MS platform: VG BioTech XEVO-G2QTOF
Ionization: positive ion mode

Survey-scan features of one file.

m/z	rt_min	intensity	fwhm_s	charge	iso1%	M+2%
996.521	4.56	7.5e2	1	1	68	-
549.230	4.56	6.7e2	1	-	-	-
739.367	4.56	6.6e2	1	-	-	-
420.184	4.56	6.3e2	1	-	-	-
957.903	4.56	6.0e2	2	-	-	-
625.785	4.57	1.5e3	3	-	-	-
440.193	4.57	8.2e2	1	-	-	-
1250.531	4.57	6.1e2	1	-	-	-
622.266	4.57	5.5e2	1	-	-	-
588.254	4.57	9.7e2	2	-	-	-
1178.526	4.57	8.4e2	1	1	99	-
1226.528	4.57	6.0e2	1	-	-	-
1236.038	4.57	1.7e3	2	2	117	-
167.069	4.57	8.2e2	2	-	-	-
593.313	4.57	8.1e2	1	1	51	-
628.308	4.57	7.5e2	2	-	-	-
957.401	4.57	6.5e2	1	1	92	-
401.152	4.57	6.5e2	1	-	-	-
169.086	4.57	1.4e3	2	-	-	-
1144.534	4.57	1.3e3	1	-	-	-
1238.040	4.57	1.2e3	1	1	21	-
562.204	4.57	7.8e2	1	-	-	-
401.160	4.57	5.5e2	1	-	-	-
1224.513	4.57	1.6e3	1	1	97	-
1237.501	4.57	8.1e2	1	-	-	-
576.315	4.57	7.8e2	1	-	-	-
285.630	4.57	7.1e2	4	-	-	-
294.635	4.58	1.2e3	3	-	-	-
1237.523	4.58	1.0e3	1	-	-	-
810.367	4.58	8.8e2	1	1	52	-
1143.524	4.58	6.8e2	2	-	-	-
1224.487	4.58	1.2e3	2	1	53	44
167.071	4.58	1.1e3	3	1	19	-
1228.514	4.58	7.5e2	2	-	-	-
420.179	4.58	6.1e2	3	-	-	-
1227.527	4.58	5.8e2	0	-	-	-
303.637	4.58	5.6e2	1	-	-	-
755.333	4.58	5.5e2	4	1	56	-
1249.591	4.58	1.8e3	1	-	-	-
1250.576	4.58	1.0e3	2	-	-	-
1145.565	4.58	8.9e2	1	-	-	-
1250.555	4.58	1.0e3	1	-	-	-
1142.537	4.58	8.8e2	2	-	-	-
440.186	4.58	6.7e2	1	-	-	-
1236.539	4.59	1.8e3	1	-	-	-
1228.024	4.59	1.1e3	1	2	111	-
810.353	4.59	1.1e3	1	-	-	-
625.222	4.59	5.7e2	1	-	-	-
1230.034	4.59	7.1e2	1	-	-	-
1220.528	4.59	1.2e3	1	1	39	-
1228.042	4.59	8.6e2	1	2	157	-
1144.555	4.59	1.1e3	3	-	-	-
1234.566	4.59	7.5e2	1	-	-	-
1126.550	4.59	6.4e2	1	-	-	-
584.223	4.59	6.0e2	2	-	-	-
1229.537	4.60	1.1e3	1	-	-	-
125.059	4.60	5.8e2	4	-	-	-
1208.525	4.60	1.0e3	1	-	-	-
547.206	4.60	5.7e2	1	-	-	-
753.341	4.60	8.0e2	2	-	-	-
1221.077	4.60	5.6e2	1	-	-	-
1208.481	4.60	5.5e2	2	-	-	-
754.332	4.61	5.9e2	3	-	-	-
1220.045	4.61	8.6e2	1	2	191	-
1176.476	4.61	6.0e2	1	-	-	-
448.214	4.61	5.6e2	1	-	-	-
424.199	4.61	1.6e3	2	-	-	-
1129.556	4.61	8.0e2	3	1	58	-
295.644	4.61	6.2e2	1	-	-	-
1218.558	4.61	1.7e3	1	-	-	-
753.328	4.61	1.6e3	3	-	-	-
1213.042	4.61	1.5e3	1	-	-	-
283.170	4.61	1.0e3	3	-	-	-
609.232	4.61	6.2e2	1	-	-	-
612.294	4.61	1.4e3	1	-	-	-
1218.593	4.61	1.3e3	1	-	-	-
430.209	4.61	5.8e2	2	-	-	-
1140.558	4.61	5.6e2	1	1	51	-
277.632	4.62	1.5e3	3	2	35	-
1125.492	4.62	6.9e2	1	-	-	-
1030.495	4.62	8.4e2	1	-	-	-
1213.052	4.62	1.2e3	1	-	-	-
1208.516	4.62	5.6e2	1	-	-	-
287.137	4.62	9.9e2	3	-	-	-
217.121	4.62	6.2e2	3	-	-	-
1128.554	4.62	1.0e3	1	1	42	-
612.288	4.62	7.0e2	2	-	-	-
1219.579	4.62	6.4e2	2	-	-	-
622.270	4.63	1.5e3	3	1	45	-
451.245	4.63	7.6e2	1	-	-	-
1111.539	4.63	6.8e2	2	-	-	-
1176.497	4.63	6.6e2	1	-	-	-
278.131	4.63	6.5e2	2	-	-	-
1213.534	4.63	5.9e2	1	-	-	-
574.278	4.63	1.5e3	1	-	-	-
272.640	4.63	8.7e2	2	-	-	-
265.158	4.63	8.2e2	1	-	-	-
1218.546	4.63	7.0e2	1	-	-	-
1204.549	4.63	6.9e2	1	-	-	-
295.640	4.63	6.1e2	1	-	-	-
439.193	4.63	5.7e2	1	-	-	-
125.095	4.63	7.5e2	2	-	-	-
485.251	4.63	7.3e2	2	-	-	-
754.322	4.63	7.1e2	1	-	-	-
433.235	4.63	6.4e2	3	-	-	-
467.244	4.63	8.7e2	2	-	-	-
1110.544	4.63	7.8e2	2	-	-	-
1090.527	4.64	1.3e3	1	-	-	-
992.435	4.64	5.5e2	2	-	-	-
1126.560	4.64	5.8e2	1	-	-	-
535.310	4.64	7.7e2	2	-	-	-
1074.535	4.64	7.6e2	1	1	76	-
1091.033	4.64	6.1e2	1	-	-	-
1230.646	4.64	5.6e2	1	-	-	-
1089.522	4.65	1.1e3	1	-	-	-
554.261	4.65	7.1e2	1	-	-	-
626.296	4.65	1.2e3	6	-	-	-
612.298	4.65	7.5e2	1	-	-	-
312.240	4.65	5.5e2	3	-	-	-
534.807	4.65	9.2e2	2	-	-	-
287.142	4.65	7.2e2	1	-	-	-
768.416	4.65	7.1e2	4	1	34	-
1064.484	4.65	1.3e3	2	-	-	-
636.303	4.65	8.2e2	3	1	41	-
574.287	4.66	8.4e2	1	-	-	-
767.437	4.66	6.8e2	1	-	-	-
339.105	4.66	6.6e2	2	-	-	-
485.245	4.66	6.0e2	1	-	-	-
1246.751	4.66	5.7e2	1	-	-	-
587.358	4.66	1.4e3	3	-	-	-
578.299	4.66	7.2e2	3	-	-	-
569.346	4.66	7.1e2	3	-	-	-
1066.499	4.66	6.0e2	2	1	49	-
767.420	4.66	1.6e3	3	-	-	-
607.285	4.66	9.7e2	1	-	-	-
535.302	4.66	9.3e2	1	-	-	-
587.347	4.66	8.9e2	1	-	-	-
1230.674	4.66	6.1e2	0	-	-	-
444.319	4.67	1.5e3	1	-	-	-
641.292	4.67	1.0e3	1	-	-	-
611.300	4.67	9.7e2	1	-	-	-
949.494	4.67	7.5e2	3	-	-	-
461.325	4.67	7.2e2	2	-	-	-
175.147	4.67	1.7e3	4	-	-	-
325.113	4.67	1.5e3	4	-	-	-
770.322	4.67	7.2e2	3	-	-	-
1338.849	4.67	5.9e2	1	-	-	-
444.316	4.67	9.6e2	2	-	-	-
1338.519	4.67	6.1e2	2	-	-	-
769.323	4.68	1.4e3	4	-	-	-
606.366	4.68	1.3e3	0	-	-	-
603.355	4.68	1.6e3	3	-	-	-
299.240	4.68	1.2e3	2	-	-	-
328.234	4.68	1.2e3	2	-	-	-
621.365	4.68	9.9e2	2	1	46	-
285.187	4.68	7.7e2	3	-	-	-
287.234	4.68	6.5e2	3	-	-	-
929.479	4.68	6.1e2	1	-	-	-
323.257	4.68	6.0e2	3	-	-	-
585.346	4.68	9.0e2	2	-	-	-
193.157	4.68	6.3e2	4	-	-	-
267.172	4.68	5.8e2	3	-	-	-
585.329	4.68	5.7e2	2	-	-	-
309.221	4.68	1.7e3	3	1	28	-
783.419	4.68	1.2e3	3	1	51	-
305.246	4.68	1.0e3	3	-	-	-
251.178	4.68	9.4e2	3	1	26	-
574.279	4.68	7.8e2	2	-	-	-
518.209	4.68	6.5e2	2	-	-	-
483.242	4.68	6.2e2	2	-	-	-
455.277	4.68	5.6e2	5	-	-	-
299.237	4.68	9.6e2	3	-	-	-
929.443	4.68	8.1e2	2	-	-	-
269.191	4.68	7.1e2	3	-	-	-
765.402	4.68	6.3e2	3	1	48	-
271.204	4.68	6.0e2	3	-	-	-
604.360	4.71	8.3e2	3	-	-	-
435.253	4.71	7.6e2	3	-	-	-
285.183	4.71	6.8e2	3	-	-	-
767.383	4.71	5.8e2	2	-	-	-
469.257	4.71	8.4e2	3	-	-	-
453.265	4.71	7.8e2	2	-	-	-
461.236	4.71	6.7e2	3	1	48	-
365.141	4.71	6.3e2	3	-	-	-
487.270	4.71	6.0e2	4	-	-	-
739.353	4.71	8.2e2	3	-	-	-
426.312	4.71	7.9e2	1	-	-	-
147.116	4.71	5.5e2	3	-	-	-
328.237	4.71	9.2e2	1	-	-	-
626.306	4.71	8.2e2	2	-	-	-
239.199	4.71	7.5e2	3	-	-	-
461.243	4.71	7.3e2	1	-	-	-
719.324	4.71	6.6e2	3	-	-	-
285.221	4.71	5.8e2	2	-	-	-
553.226	4.71	5.7e2	1	-	-	-
460.314	4.71	6.0e2	1	-	-	-
339.108	4.71	1.0e3	5	-	-	-
221.189	4.71	8.5e2	3	-	-	-
621.360	4.71	8.3e2	1	-	-	-
591.283	4.72	1.3e3	2	-	-	-
